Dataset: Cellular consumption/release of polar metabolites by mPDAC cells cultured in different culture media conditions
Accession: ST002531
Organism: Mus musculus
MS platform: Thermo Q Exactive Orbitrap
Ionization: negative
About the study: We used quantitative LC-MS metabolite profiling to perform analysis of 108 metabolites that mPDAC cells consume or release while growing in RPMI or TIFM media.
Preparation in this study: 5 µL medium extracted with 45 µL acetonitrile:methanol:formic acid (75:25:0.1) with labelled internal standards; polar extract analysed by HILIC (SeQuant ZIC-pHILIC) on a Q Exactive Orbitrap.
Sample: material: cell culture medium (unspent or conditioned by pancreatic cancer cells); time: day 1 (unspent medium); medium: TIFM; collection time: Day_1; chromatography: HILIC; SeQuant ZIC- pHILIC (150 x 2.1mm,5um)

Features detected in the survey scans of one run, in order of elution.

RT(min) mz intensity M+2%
6.27 89.034 1.1e5 -
6.27 92.040 6.5e4 -
6.27 87.046 2.8e4 -
6.27 668.092 2.8e4 -
6.27 165.603 2.3e4 -
6.27 81.197 2.0e4 -
6.29 92.045 6.3e4 -
6.29 865.165 2.6e4 -
6.31 89.034 8.6e4 -
6.31 89.014 7.1e4 -
6.31 315.930 6.0e4 -
6.31 92.047 5.0e4 -
6.31 122.026 2.9e4 -
6.31 586.759 2.8e4 -
6.31 92.048 2.6e4 -
6.31 250.849 2.3e4 -
6.33 124.985 7.5e4 -
6.33 233.976 3.6e4 -
6.33 161.915 3.6e4 -
6.33 357.941 3.5e4 -
6.33 343.902 2.7e4 -
6.35 350.864 4.3e4 -
6.35 167.954 2.4e4 -
6.37 339.930 4.8e4 -
6.37 157.978 3.8e4 -
6.37 553.753 2.8e4 -
6.37 147.964 2.5e4 -
6.37 340.929 2.5e4 -
6.39 76.971 1.5e5 -
6.39 209.951 8.3e4 -
6.39 94.978 5.5e4 -
6.39 101.982 5.2e4 -
6.39 243.901 3.7e4 -
6.39 148.971 3.2e4 -
6.39 91.023 2.3e4 -
6.39 73.030 2.2e4 -
6.39 297.155 2.1e4 -
6.39 143.073 2.0e4 -
6.41 264.111 1.2e5 -
6.41 158.120 8.1e4 -
6.41 150.922 3.3e4 -
6.41 207.947 2.7e4 -
6.41 139.976 2.7e4 -
6.43 202.110 1.0e5 -
6.43 160.099 8.8e4 -
6.45 295.923 5.1e4 -
6.47 204.089 5.8e4 -
6.47 115.004 4.1e4 -
6.47 101.025 3.5e4 -
6.47 380.909 2.3e4 -
6.47 334.966 2.1e4 -
6.51 237.952 2.1e5 -
6.51 348.094 4.3e4 -
6.51 165.080 2.4e4 -
6.53 314.933 6.5e4 -
6.53 215.067 2.6e4 -
6.53 391.912 2.6e4 -
6.55 297.920 2.3e4 -
6.55 194.942 2.1e4 -
6.57 94.984 4.6e4 -
6.57 91.032 3.2e4 -
6.59 304.055 8.1e4 -
6.59 637.977 3.3e4 -
6.59 88.041 2.2e4 -
6.61 131.086 3.2e4 -
6.61 117.076 2.8e4 -
6.61 179.069 2.1e4 -
6.63 76.971 1.7e5 -
6.63 169.100 9.4e4 -
6.63 136.109 8.7e4 -
6.63 77.015 6.3e4 -
6.63 90.972 2.1e4 -
6.63 160.951 2.0e4 -
6.65 356.174 2.7e4 -
6.65 188.976 2.0e4 -
6.67 130.083 6.5e4 -
6.67 226.077 2.7e4 -
6.67 133.015 2.7e4 -
6.67 91.041 2.7e4 -
6.67 340.050 2.0e4 -
6.69 98.968 2.0e5 -
6.69 166.083 7.2e4 -
6.69 102.057 6.5e4 -
6.69 134.083 4.8e4 -
6.69 270.067 4.1e4 -
6.69 139.027 3.8e4 -
6.69 289.058 3.6e4 -
6.69 388.144 3.4e4 -
6.69 130.093 3.2e4 -
6.69 406.138 3.1e4 -
6.69 275.938 2.7e4 -
6.69 134.974 2.5e4 -
6.69 212.062 2.3e4 -
6.71 139.020 1.0e5 -
6.71 334.060 9.0e4 -
6.71 384.156 8.6e4 -
6.71 152.004 8.4e4 -
6.71 468.139 3.3e4 -
6.71 284.039 2.1e4 -
6.72 159.493 3.8e4 -
